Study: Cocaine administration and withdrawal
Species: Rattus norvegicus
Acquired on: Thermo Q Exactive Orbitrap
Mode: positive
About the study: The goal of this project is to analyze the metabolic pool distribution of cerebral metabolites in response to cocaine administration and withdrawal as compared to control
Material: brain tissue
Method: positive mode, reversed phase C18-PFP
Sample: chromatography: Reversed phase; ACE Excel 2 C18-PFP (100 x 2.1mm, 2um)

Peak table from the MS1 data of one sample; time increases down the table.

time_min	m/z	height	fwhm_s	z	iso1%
1.77	223.2	4.8e4	3	-	-
1.77	165.0	2.8e4	21	-	-
1.78	216.1	4.9e4	3	-	-
1.78	161.3	4.2e4	12	-	-
1.78	378.0	4.0e4	2	-	-
1.78	173.1	3.1e4	19	-	-
1.78	226.2	4.4e4	2	-	-
1.78	268.2	3.6e4	2	-	-
1.79	357.8	7.6e4	2	-	-
1.79	201.1	7.2e4	3	-	-
1.79	184.1	4.7e4	5	-	-
1.80	455.1	5.0e4	2	1	32
1.80	228.1	4.1e4	3	-	-
1.80	220.1	3.1e4	7	-	-
1.81	423.6	3.3e4	3	-	-
1.81	290.1	3.6e4	2	-	-
1.82	96.0	8.5e4	3	-	-
1.82	333.2	3.3e4	2	-	-
1.83	354.1	4.4e4	2	1	31
1.83	332.2	3.3e4	3	-	-
1.83	204.1	6.8e4	2	-	-
1.83	385.3	4.6e4	2	1	39
1.83	214.1	3.0e4	2	-	-
1.84	251.2	1.1e5	2	1	22
1.84	257.1	9.4e4	2	-	-
1.85	231.2	4.4e4	2	-	-
1.85	324.2	3.9e4	3	-	-
1.86	218.1	6.2e4	2	-	-
1.86	532.5	4.1e4	2	-	-
1.86	377.2	3.1e4	2	-	-
1.86	404.1	2.7e4	2	-	-
1.87	96.2	1.0e5	3	-	-
1.87	317.9	8.7e4	2	-	-
1.87	234.0	7.9e4	2	-	-
1.87	345.3	4.3e4	7	-	-
1.87	400.1	3.7e4	3	1	39
1.87	287.0	3.5e4	2	-	-
1.87	359.4	2.7e4	5	-	-
1.87	172.3	1.0e5	2	-	-
1.87	144.2	5.6e4	2	-	-
1.88	338.3	7.2e4	2	-	-
1.88	259.2	2.7e4	3	-	-
1.89	243.3	1.2e5	2	-	-
1.89	330.2	8.8e4	2	-	-
1.89	264.0	6.1e4	2	-	-
1.89	302.3	5.6e4	2	-	-
1.89	309.2	3.2e4	3	-	-
1.89	485.5	3.1e4	2	-	-
1.89	536.6	3.0e4	3	-	-
1.89	297.0	2.9e4	2	-	-
1.89	265.1	2.9e4	3	-	-
1.89	336.3	2.6e4	6	-	-
1.89	442.8	1.2e5	2	1	17
1.89	362.2	5.4e4	2	-	-
1.89	226.0	5.2e4	2	-	-
1.89	574.9	5.1e4	1	1	30
1.89	363.8	5.0e4	2	1	37
1.89	299.2	3.8e4	3	-	-
1.89	283.2	2.8e4	3	-	-
1.90	147.2	4.6e4	19	-	-
1.90	525.7	4.5e4	2	-	-
1.90	389.3	3.9e4	3	-	-
1.90	337.2	3.4e4	4	-	-
1.90	846.8	3.3e4	1	1	50
1.90	121.2	3.0e4	3	-	-
1.90	524.4	2.9e4	4	-	-
1.90	574.2	2.6e4	5	-	-
1.91	369.8	6.3e4	3	-	-
1.91	354.2	4.5e4	2	-	-
1.91	682.0	4.1e4	5	1	50
1.91	371.0	3.7e4	2	-	-
1.91	341.5	3.6e4	4	-	-
1.91	95.5	3.3e4	4	-	-
1.92	352.1	8.2e4	7	-	-
1.92	246.2	6.2e4	2	-	-
1.92	370.1	5.7e4	2	-	-
1.92	221.2	5.3e4	4	-	-
1.92	405.2	3.0e4	5	-	-
1.92	439.1	2.9e4	2	-	-
1.92	245.2	2.9e4	2	-	-
1.92	404.2	5.5e4	4	-	-
1.92	303.3	3.5e4	2	-	-
1.92	301.3	3.0e4	4	-	-
1.92	471.8	2.9e4	2	-	-
1.92	260.1	2.8e4	2	-	-
1.93	384.3	3.6e4	2	-	-
1.94	418.2	8.0e4	2	-	-
1.94	629.4	5.8e4	3	-	-
1.94	436.1	4.3e4	4	1	33
1.94	503.7	4.1e4	4	-	-
1.94	193.2	2.7e4	5	-	-
1.94	429.3	8.5e4	4	-	-
1.94	690.3	3.3e4	2	1	46
1.95	385.1	7.5e4	2	1	22
1.95	856.2	3.7e4	2	-	-
1.96	227.0	1.2e5	2	1	20
1.96	257.1	1.2e5	2	-	-
1.96	551.0	9.3e4	2	1	29
1.96	378.3	2.8e4	2	-	-
1.96	389.0	1.1e5	2	1	34
1.96	209.2	9.4e4	14	-	-
1.96	536.2	6.1e4	3	-	-
1.96	347.8	3.7e4	4	-	-
1.96	293.3	3.5e4	2	-	-
1.97	519.4	1.2e5	1	-	-
1.97	542.3	3.8e4	2	-	-
1.97	353.1	3.2e4	3	-	-
1.97	770.6	2.7e4	3	1	48
1.98	463.7	6.2e4	2	1	36
1.98	226.2	4.2e4	3	-	-
1.98	787.2	3.2e4	2	-	-
1.98	580.0	3.1e4	2	1	54
1.98	212.1	9.0e4	4	-	-
1.98	463.9	6.5e4	3	1	35
1.98	501.4	2.9e4	4	-	-
1.99	449.1	4.7e4	3	1	24
1.99	264.0	4.6e4	3	-	-
1.99	351.1	3.0e4	5	-	-
1.99	682.0	2.9e4	2	-	-
1.99	467.5	7.3e4	2	1	16
1.99	622.9	5.9e4	2	1	30
1.99	189.1	5.5e4	2	-	-
1.99	281.2	3.4e4	3	-	-
1.99	149.2	3.1e4	21	-	-
1.99	298.2	3.1e4	4	-	-
1.99	338.0	2.7e4	2	-	-
2.00	219.1	5.2e4	3	-	-
2.00	327.5	5.0e4	3	-	-
2.00	165.0	3.8e4	6	-	-
2.00	252.2	3.4e4	4	-	-
2.00	445.8	3.0e4	3	1	33
2.01	246.1	5.4e4	2	-	-
2.01	667.1	4.5e4	1	-	-
2.01	348.2	3.4e4	2	-	-
2.01	115.2	3.3e4	10	-	-
2.01	419.0	2.6e4	2	-	-
2.02	532.3	7.7e4	2	1	43
2.02	434.9	6.5e4	2	1	38
2.02	315.3	2.6e4	11	-	-
2.02	260.2	3.5e4	2	-	-
2.03	593.5	1.1e5	2	-	-
2.03	438.1	8.4e4	3	-	-
2.03	242.2	7.5e4	2	-	-
2.03	280.1	5.3e4	2	-	-
2.03	319.1	4.3e4	2	-	-
2.03	321.3	2.6e4	3	-	-
2.04	492.1	5.6e4	2	1	43
2.04	437.6	3.7e4	2	-	-
2.04	335.3	2.8e4	3	-	-
2.04	382.0	1.1e5	2	-	-
2.04	238.2	8.8e4	2	-	-
2.04	475.1	5.6e4	2	-	-
2.04	422.0	4.3e4	3	-	-
2.04	600.9	3.1e4	4	-	-
2.05	576.9	9.0e4	1	-	-
2.05	536.9	6.8e4	2	1	20
2.05	373.1	5.2e4	4	-	-
2.05	876.5	3.9e4	2	-	-
2.05	237.2	3.3e4	2	-	-
2.06	731.9	9.3e4	2	1	39
2.06	380.2	7.5e4	3	-	-
2.06	623.2	4.8e4	2	-	-
2.06	467.8	4.8e4	2	-	-
2.06	489.1	3.9e4	2	-	-
2.06	381.2	3.3e4	3	-	-
2.06	455.7	2.7e4	4	-	-
2.06	698.9	8.3e4	2	1	41
2.06	184.1	4.6e4	7	-	-
2.06	411.4	2.9e4	3	-	-
2.07	257.1	9.8e4	2	-	-
2.07	203.2	6.7e4	2	-	-
2.07	348.1	3.0e4	2	-	-
2.07	457.8	2.8e4	3	-	-
2.08	201.1	5.2e4	5	-	-
2.08	428.2	4.2e4	3	-	-
2.08	204.2	3.9e4	18	-	-
2.08	545.9	3.6e4	2	1	39
2.08	409.7	2.7e4	3	-	-
2.08	229.0	9.0e4	2	-	-
2.08	578.0	4.8e4	3	1	30
2.08	264.0	4.0e4	2	-	-
2.08	231.1	3.9e4	3	-	-
2.08	230.0	3.1e4	2	-	-
2.08	310.2	2.8e4	2	-	-
2.09	212.1	9.1e4	2	-	-
2.09	210.1	6.3e4	2	-	-
2.09	233.2	4.8e4	3	-	-
2.09	351.2	3.4e4	4	-	-
2.09	585.4	2.7e4	3	-	-
2.09	294.1	2.6e4	2	-	-
2.10	551.0	7.3e4	2	1	31
2.10	293.2	6.5e4	2	-	-
2.10	429.2	5.1e4	2	-	-
2.10	447.9	4.3e4	2	-	-
2.10	598.2	3.3e4	3	-	-
2.10	451.2	2.8e4	3	-	-
2.11	418.9	8.3e4	2	-	-
2.11	627.3	4.4e4	2	-	-
2.11	261.1	5.5e4	2	-	-
2.11	438.7	3.1e4	4	-	-
2.11	627.9	2.9e4	3	-	-
2.12	253.2	4.0e4	7	-	-
2.12	187.1	3.7e4	20	-	-
2.12	226.3	2.8e4	5	-	-
2.13	389.1	1.2e5	2	1	23
2.13	237.2	6.1e4	3	-	-
2.13	475.2	4.8e4	2	1	35
2.13	257.0	9.7e4	2	1	28
2.13	240.2	9.6e4	2	-	-
2.14	295.1	9.8e4	2	1	25
2.14	375.1	9.1e4	3	1	39
2.14	255.1	6.8e4	2	-	-
2.14	357.3	6.7e4	3	-	-
2.14	625.3	4.1e4	1	1	65
2.14	469.2	3.9e4	3	-	-
2.14	361.2	3.0e4	11	-	-
2.15	356.9	3.4e4	2	-	-
2.15	714.8	2.6e4	2	1	66
2.15	380.4	6.6e4	2	-	-
2.15	393.2	4.3e4	2	-	-
2.15	374.2	3.7e4	3	-	-
2.16	423.4	3.7e4	2	-	-
2.16	570.3	3.3e4	4	-	-
2.16	526.3	2.8e4	2	1	30
2.17	95.7	7.6e4	11	-	-
2.17	492.9	5.4e4	3	-	-
2.17	280.1	3.9e4	4	-	-
2.17	218.1	3.3e4	6	-	-
2.17	252.3	3.1e4	2	-	-
2.17	550.7	2.9e4	2	-	-
2.17	129.2	2.8e4	49	-	-
2.17	668.1	2.6e4	2	1	47
2.18	202.1	7.2e4	2	-	-
2.18	259.0	5.5e4	4	-	-
2.18	264.0	3.1e4	2	-	-
2.18	219.1	3.0e4	4	-	-
2.18	501.2	1.1e5	2	1	37
2.18	499.1	8.5e4	2	1	37
2.18	95.3	2.6e4	5	-	-
2.18	144.3	2.6e4	6	-	-
2.19	432.7	2.6e4	2	-	-
2.20	256.1	1.1e5	6	-	-
2.20	416.1	1.1e5	2	-	-
2.20	186.1	9.1e4	40	-	-
2.20	260.0	4.9e4	3	-	-
2.20	277.0	4.6e4	2	-	-
2.20	161.2	4.1e4	10	-	-
2.20	278.2	3.9e4	2	-	-
2.20	576.5	3.2e4	2	-	-
2.20	155.1	2.9e4	19	-	-
2.20	304.2	4.5e4	2	-	-
2.20	290.2	2.9e4	3	-	-
2.21	223.2	1.2e5	10	-	-
2.21	300.3	9.0e4	2	-	-
2.21	390.9	3.8e4	3	-	-
2.21	434.9	3.0e4	2	-	-
2.21	599.4	2.9e4	2	1	42
2.21	191.2	2.8e4	2	-	-
2.22	96.2	1.2e5	10	-	-
2.22	404.0	9.5e4	2	-	-
2.22	192.2	9.5e4	2	-	-
2.22	213.0	7.2e4	3	-	-
2.22	193.3	6.6e4	2	-	-
2.22	194.2	6.6e4	3	-	-
2.22	403.0	5.8e4	2	-	-
2.22	354.0	5.4e4	2	-	-
2.22	417.3	4.4e4	3	-	-
2.22	326.8	3.7e4	1	-	-
2.22	614.8	2.6e4	3	-	-
2.22	569.4	2.6e4	3	-	-
2.23	436.1	3.1e4	2	-	-
2.23	774.2	2.8e4	2	-	-
2.23	397.7	7.1e4	2	-	-
2.23	743.4	5.8e4	3	-	-
2.23	399.3	4.9e4	3	-	-
2.23	412.2	4.5e4	1	-	-
2.23	443.3	2.8e4	6	-	-
2.23	318.2	2.8e4	4	-	-
2.23	372.7	2.7e4	2	-	-
2.24	348.9	1.1e5	2	1	29
2.24	819.4	8.7e4	2	-	-
2.24	264.9	2.6e4	2	-	-
2.25	430.9	9.2e4	2	-	-
2.25	632.2	4.7e4	2	1	21
2.25	869.9	4.2e4	2	1	73
2.25	335.8	3.4e4	3	-	-
2.25	426.7	2.7e4	3	-	-
2.25	792.2	3.8e4	2	-	-
2.25	313.0	2.8e4	3	-	-
2.25	298.1	2.8e4	2	-	-
2.25	335.2	2.8e4	4	-	-
2.25	307.1	2.7e4	3	-	-
2.26	509.4	7.1e4	2	-	-
2.26	164.1	6.0e4	2	-	-
2.27	259.3	6.1e4	3	-	-
2.27	337.2	2.8e4	6	-	-
2.27	359.4	6.1e4	3	-	-
2.27	456.5	5.8e4	2	-	-
2.27	553.2	4.9e4	3	-	-
2.27	161.2	2.9e4	8	-	-
2.27	553.7	2.7e4	4	-	-
2.27	286.2	2.6e4	3	-	-
2.29	295.2	3.8e4	2	-	-
2.29	494.9	1.2e5	2	-	-
2.29	315.2	2.9e4	3	-	-
2.31	267.1	3.6e4	2	-	-
2.31	246.0	3.2e4	2	-	-
2.31	225.1	3.1e4	2	-	-
2.31	856.1	2.9e4	6	-	-
2.31	304.2	2.8e4	2	-	-
2.31	229.2	5.5e4	2	-	-
2.32	150.1	4.9e4	2	-	-
2.32	324.3	4.4e4	2	-	-
2.32	491.7	3.2e4	3	-	-
2.32	764.8	3.1e4	3	-	-
2.32	651.0	2.9e4	3	-	-
2.32	354.2	2.7e4	4	-	-
2.33	722.0	3.9e4	2	-	-
2.33	764.5	3.6e4	2	1	36
2.33	234.0	3.2e4	12	-	-
2.33	413.1	3.0e4	3	-	-
2.34	221.2	1.2e5	7	-	-
2.34	524.8	5.1e4	2	-	-
2.35	582.5	7.8e4	3	-	-
2.35	683.8	4.8e4	2	-	-
2.35	364.2	4.1e4	2	-	-
2.35	380.7	3.8e4	2	-	-
2.35	873.1	3.1e4	2	-	-
2.35	311.2	2.6e4	3	-	-
2.35	300.4	8.3e4	2	-	-
2.35	222.2	5.8e4	4	-	-
2.35	582.2	4.9e4	3	1	54
2.35	373.0	3.9e4	2	1	38
2.35	363.2	3.4e4	4	-	-
2.35	684.5	2.8e4	2	-	-
2.35	428.6	2.8e4	2	-	-
2.36	95.8	8.3e4	5	-	-
2.36	249.2	6.8e4	9	-	-
2.36	281.3	6.1e4	2	-	-
2.36	460.3	4.5e4	2	-	-
2.36	211.1	4.1e4	3	-	-
2.36	282.2	3.5e4	2	-	-
2.36	483.9	3.2e4	4	-	-
2.36	189.1	2.8e4	2	-	-
2.37	226.0	4.0e4	2	-	-
2.37	461.2	2.6e4	8	-	-
2.37	248.1	2.6e4	4	-	-
2.37	639.1	5.0e4	3	-	-
2.37	572.0	3.9e4	3	-	-
2.37	144.3	2.9e4	4	-	-
2.38	479.8	9.5e4	2	-	-
2.38	176.1	8.3e4	2	-	-
2.38	639.5	6.5e4	2	-	-
2.38	306.2	4.9e4	3	-	-
2.38	274.1	4.6e4	3	-	-
2.38	488.0	4.2e4	2	-	-
2.38	805.7	3.2e4	2	-	-
2.38	158.3	3.0e4	6	-	-
2.39	338.3	3.6e4	4	-	-
2.39	442.2	2.7e4	6	-	-
2.39	542.6	2.7e4	3	-	-
2.39	444.2	2.7e4	5	-	-
2.39	295.1	5.6e4	3	-	-
2.39	137.2	4.8e4	3	-	-
2.39	576.7	3.7e4	3	1	37
2.39	172.1	3.7e4	3	-	-
2.39	214.0	2.9e4	5	-	-
2.39	510.4	2.7e4	4	-	-
2.40	199.1	9.7e4	10	-	-
2.40	216.1	6.9e4	11	-	-
2.40	241.2	4.9e4	5	-	-
2.40	426.3	3.1e4	2	1	42
2.41	440.9	3.8e4	3	-	-
2.41	287.2	2.7e4	7	-	-
2.41	146.2	1.0e5	3	-	-
2.41	458.1	3.8e4	5	-	-
2.42	96.1	9.6e4	4	-	-
2.42	371.0	4.0e4	11	-	-
2.42	104.2	3.9e4	20	-	-
2.42	303.3	3.2e4	3	-	-
2.42	292.4	3.2e4	3	-	-
2.43	493.2	4.4e4	5	-	-
2.43	459.3	3.0e4	9	-	-
2.44	454.9	1.2e5	3	1	9
2.44	319.3	3.4e4	3	-	-
2.44	448.7	3.0e4	3	-	-
2.45	626.0	1.0e5	2	1	24
2.45	259.2	3.5e4	7	-	-
2.45	678.9	2.7e4	5	-	-
2.46	610.2	8.1e4	2	1	24
2.46	575.7	5.7e4	3	-	-
2.46	87.2	5.7e4	17	-	-
2.46	946.8	3.7e4	3	-	-
2.46	371.3	3.7e4	2	-	-
2.46	789.8	3.7e4	3	-	-
2.46	428.9	3.2e4	2	-	-
2.46	697.9	3.0e4	3	-	-
2.46	827.3	3.0e4	3	-	-
2.46	523.4	2.8e4	4	-	-
2.46	454.4	2.8e4	2	-	-
